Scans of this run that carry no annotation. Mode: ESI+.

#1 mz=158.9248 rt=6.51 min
strong (>30%): 158.003 158.096 158.153
medium (5-30%): 159.005 159.082 159.097 159.106 159.117
weak (<5%): 158.058 158.133 158.960 158.998 159.018 159.052 159.062 159.069 159.152 159.191

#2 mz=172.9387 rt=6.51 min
strong (>30%): 158.005
medium (5-30%): 155.107 156.019 158.112 158.119 159.007 159.077 159.103

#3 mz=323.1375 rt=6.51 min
strong (>30%): 205.198 215.178 233.192 241.887 243.885 285.102
medium (5-30%): 163.110 205.213 215.195 215.894 216.177 234.191 242.886 251.199 284.102 285.164 286.112 286.182

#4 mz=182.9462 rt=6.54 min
strong (>30%): 150.135 151.078 155.044 165.046 165.155 166.120 166.960 166.979

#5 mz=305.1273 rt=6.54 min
strong (>30%): 184.886 185.884 225.915 262.998 267.154
medium (5-30%): 197.859 203.033 217.865 223.881 223.898 227.081 249.176 263.152 263.214 263.225 271.176 288.255 291.202

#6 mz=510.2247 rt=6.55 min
strong (>30%): 303.072 328.992 338.765 339.144 350.102 359.815 365.805 366.667 386.812 389.782 409.929 415.732 417.146 426.731 430.344 437.058 438.978 491.073

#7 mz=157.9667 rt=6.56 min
strong (>30%): 158.097 158.154
medium (5-30%): 158.002
weak (<5%): 157.065 157.072 157.084 157.092 157.107 158.193

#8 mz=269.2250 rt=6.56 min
strong (>30%): 190.945 191.794 211.214 226.178 226.187 228.133 228.232 228.269 229.994 230.016 230.240 255.198

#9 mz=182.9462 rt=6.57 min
strong (>30%): 152.976 153.978 166.074 166.957 167.071 167.080 176.785

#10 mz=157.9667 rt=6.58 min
strong (>30%): 156.083

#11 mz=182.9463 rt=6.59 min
strong (>30%): 151.072 162.003 165.051 166.060 178.983 182.946

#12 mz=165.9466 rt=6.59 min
strong (>30%): 165.982
weak (<5%): 164.993 165.049 165.066 165.074 165.090 165.130 166.085 166.120 166.126

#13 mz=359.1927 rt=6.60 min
strong (>30%): 253.112 318.154 319.071 319.187 321.163

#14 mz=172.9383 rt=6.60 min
strong (>30%): 158.002
medium (5-30%): 155.066 157.152 158.098 158.962 159.006 160.090

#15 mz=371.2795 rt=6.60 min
strong (>30%): 255.232 268.264
medium (5-30%): 269.267
weak (<5%): 256.231 256.243

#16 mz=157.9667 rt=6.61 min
strong (>30%): 158.096 158.154
medium (5-30%): 157.107 158.002
weak (<5%): 157.059 157.081 157.089 157.098 157.132 158.122

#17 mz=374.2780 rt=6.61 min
strong (>30%): 255.232
medium (5-30%): 256.235

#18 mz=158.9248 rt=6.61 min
strong (>30%): 155.098 156.095

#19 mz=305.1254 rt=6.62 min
strong (>30%): 184.885 223.907 263.171
medium (5-30%): 185.121 189.157 221.854 222.058 225.023 225.902 225.917 226.885 231.096 235.090 249.187 259.132 263.221 267.080 291.134

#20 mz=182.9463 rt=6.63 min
strong (>30%): 151.073 158.053 165.049 169.141 171.787 180.119

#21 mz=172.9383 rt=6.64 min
strong (>30%): 158.003
medium (5-30%): 157.071 157.114 161.100
weak (<5%): 159.075

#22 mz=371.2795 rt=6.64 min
strong (>30%): 268.264
medium (5-30%): 255.233 269.266
weak (<5%): 371.281

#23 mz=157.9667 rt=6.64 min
strong (>30%): 155.059

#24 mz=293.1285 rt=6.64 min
strong (>30%): 221.116
medium (5-30%): 175.109 193.115 193.129 203.109 222.119 239.125 239.134 240.134 249.184 277.211
weak (<5%): 161.097 179.104 185.104 239.117 277.225

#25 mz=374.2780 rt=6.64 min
strong (>30%): 255.229
medium (5-30%): 254.252 256.231 292.046 295.179
weak (<5%): 255.253 263.123 270.270 285.032 290.073 293.052 309.223 314.243 325.242 338.319 345.312

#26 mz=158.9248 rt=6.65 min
strong (>30%): 158.096
medium (5-30%): 157.998 158.006 158.153 159.100 159.109 159.161
weak (<5%): 158.061 158.120 158.130 158.187 158.926 158.953 158.965 159.059 159.079 159.093 159.121

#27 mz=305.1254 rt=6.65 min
strong (>30%): 184.885 223.910
medium (5-30%): 185.870 215.179 221.903 223.008 223.882 224.997 225.903 226.903 227.036 257.160 261.196 263.174 265.017 267.092 271.214 282.944

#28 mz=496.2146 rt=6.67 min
strong (>30%): 236.149
medium (5-30%): 185.131 237.151 359.252 359.265 478.358 487.698

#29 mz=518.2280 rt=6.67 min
strong (>30%): 184.070 184.079 187.017
medium (5-30%): 185.084 186.152 188.025 199.096 236.155 323.871 335.259 359.258 394.985 395.134 397.138 499.263
weak (<5%): 190.061 393.455 476.365

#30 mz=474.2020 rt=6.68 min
strong (>30%): 351.135 353.092 361.172 392.199 393.116 393.154 395.139 417.341 427.348 467.264

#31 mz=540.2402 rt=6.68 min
strong (>30%): 184.073
medium (5-30%): 185.070 199.135 332.922 335.266 339.139 349.074 361.171 382.181 402.141 419.228 442.839 497.233 507.386
weak (<5%): 354.213 410.782 424.711 455.158

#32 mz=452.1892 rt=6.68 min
strong (>30%): 211.184 224.117 271.122 275.170 313.261 318.291 337.696 351.177 368.196 369.134 377.147 386.199 410.237 411.139 412.157 413.271 414.279 452.194

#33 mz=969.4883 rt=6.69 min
strong (>30%): 249.090 351.129 357.137 367.245 393.231 415.212 451.124 518.580 524.266 534.715 564.626 607.093 660.684 671.071 675.436 679.044 772.777 821.525

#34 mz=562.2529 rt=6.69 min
strong (>30%): 439.807 441.802 442.817 484.382 505.224
medium (5-30%): 213.091 220.978 331.156 337.218 345.068 381.311 385.873 389.148 427.261 451.092 451.238 505.246 521.410

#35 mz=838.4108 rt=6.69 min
strong (>30%): 383.091 399.175 453.172 477.177 630.859 751.192 757.525
medium (5-30%): 268.009 289.088 403.783 468.218 469.110 474.155 495.050 503.169 601.010 699.373 701.984

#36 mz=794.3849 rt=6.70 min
strong (>30%): 181.089 278.074 295.991 324.108 330.923 348.107 415.235 439.190 520.337 523.091 541.427 544.883 581.289 587.503 610.958 636.362 650.898 776.795

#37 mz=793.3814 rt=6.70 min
strong (>30%): 492.266 536.543 541.266 609.155
medium (5-30%): 309.246 330.047 387.155 483.817 489.916 528.578 543.734 552.939 599.051 631.775 634.334 650.379 664.196 732.342

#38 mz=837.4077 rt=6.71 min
strong (>30%): 179.185 195.005 268.984 383.080 393.325 419.791 423.290 459.905 473.116 476.829 563.267 593.409 610.418 611.342 629.032 648.852 752.995 802.065

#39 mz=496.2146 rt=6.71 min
strong (>30%): 199.124 236.151 237.152 383.192 463.259
medium (5-30%): 196.044 227.909 308.167 315.247 352.192 356.285 375.309 375.706 379.192 413.182 439.052 459.345 477.344

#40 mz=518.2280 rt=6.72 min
strong (>30%): 184.074 397.121
medium (5-30%): 223.113 236.155 249.106 264.271 265.149 269.133 289.092 381.100 389.714 395.137 401.355 408.893 438.299 460.354 477.170 481.133

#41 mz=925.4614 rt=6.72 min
strong (>30%): 169.088 229.056 242.135 275.193 342.955 351.180 371.429 391.240 407.871 413.206 515.701 524.215 565.132 571.392 576.243 660.026 681.152 773.778

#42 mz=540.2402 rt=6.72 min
strong (>30%): 184.072
weak (<5%): 185.077

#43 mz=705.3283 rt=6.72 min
strong (>30%): 179.109 210.080 280.175 311.180 326.134 392.204 410.334 416.180 416.961 435.306 440.328 463.360 535.314 540.308 540.387 584.838 664.391 672.877

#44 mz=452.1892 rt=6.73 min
strong (>30%): 311.258
medium (5-30%): 312.263 312.279 371.158
weak (<5%): 413.266

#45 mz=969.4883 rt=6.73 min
strong (>30%): 969.541

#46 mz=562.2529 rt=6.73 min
strong (>30%): 562.303

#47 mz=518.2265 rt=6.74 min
strong (>30%): 184.074 236.146 236.154 502.357
medium (5-30%): 236.163

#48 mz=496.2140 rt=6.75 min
strong (>30%): 496.265
medium (5-30%): 496.364

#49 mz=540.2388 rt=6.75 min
strong (>30%): 184.076
medium (5-30%): 199.134

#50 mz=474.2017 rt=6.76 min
strong (>30%): 351.133 396.113

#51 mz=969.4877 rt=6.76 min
strong (>30%): 283.171

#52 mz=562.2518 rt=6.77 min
strong (>30%): 258.189 329.165 347.144 365.996 371.150 381.129 404.958 406.467 415.214 439.800 440.661 441.797 444.054 451.693 475.192 478.459 503.225 548.344

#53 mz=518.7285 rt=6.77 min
strong (>30%): 184.077 236.150
medium (5-30%): 167.069 184.068 267.936 270.199 273.121 358.101 372.231 374.974 376.198 395.138 397.127 415.272 436.165 452.247 466.264 477.037

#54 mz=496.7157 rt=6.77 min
strong (>30%): 184.072 187.020 359.256
medium (5-30%): 185.075 199.130 201.164 236.172 280.706 311.261 321.823 324.709 384.436 397.989 415.019 430.752 451.195 476.298 486.864

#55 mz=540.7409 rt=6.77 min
strong (>30%): 184.072 184.085 199.129
medium (5-30%): 210.156 215.087 284.958 291.790 312.136 316.042 317.907 330.955 370.125 382.941 383.084 420.208 441.742 445.264 481.232

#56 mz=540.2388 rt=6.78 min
strong (>30%): 184.065 184.075 199.131 461.156
medium (5-30%): 169.046 184.106 197.096 215.760 322.269 343.126 357.789 412.125 422.727 425.891 450.666 498.209 522.520 530.862

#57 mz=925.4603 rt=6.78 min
strong (>30%): 263.075 311.891 316.846 342.230 345.169 374.914 435.153 463.231 472.718 473.663 516.220 581.242 615.382 630.867 673.855 696.212 793.495 907.476

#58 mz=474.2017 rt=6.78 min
strong (>30%): 195.924 250.185 255.157 261.951 283.095 322.807 338.305 351.122 357.263 379.191 391.215 392.111 393.123 394.116 396.090 418.689 456.248 458.656

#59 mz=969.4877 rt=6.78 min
strong (>30%): 182.107 255.043 415.364 496.332 498.933 501.194 581.185 605.036 615.077 621.531 644.334 657.095 719.316 732.088 793.427 826.396 899.969 951.109

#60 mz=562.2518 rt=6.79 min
strong (>30%): 196.066 223.908 345.136 345.201 381.123 398.061 406.058 421.320 425.078 428.332 441.788 458.102 463.204 497.265 516.224 522.060 547.308 548.287

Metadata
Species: Zostera marina
Run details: material: leaf; method: UPLC-QTOF DDA MS/MS, 1 uL injection; extract: leaf surface, C18 solid-phase adsorption, methanol elution
Title: Zostera 171106 CDWpeak 150-1200mz
Tags: seagrass
Repository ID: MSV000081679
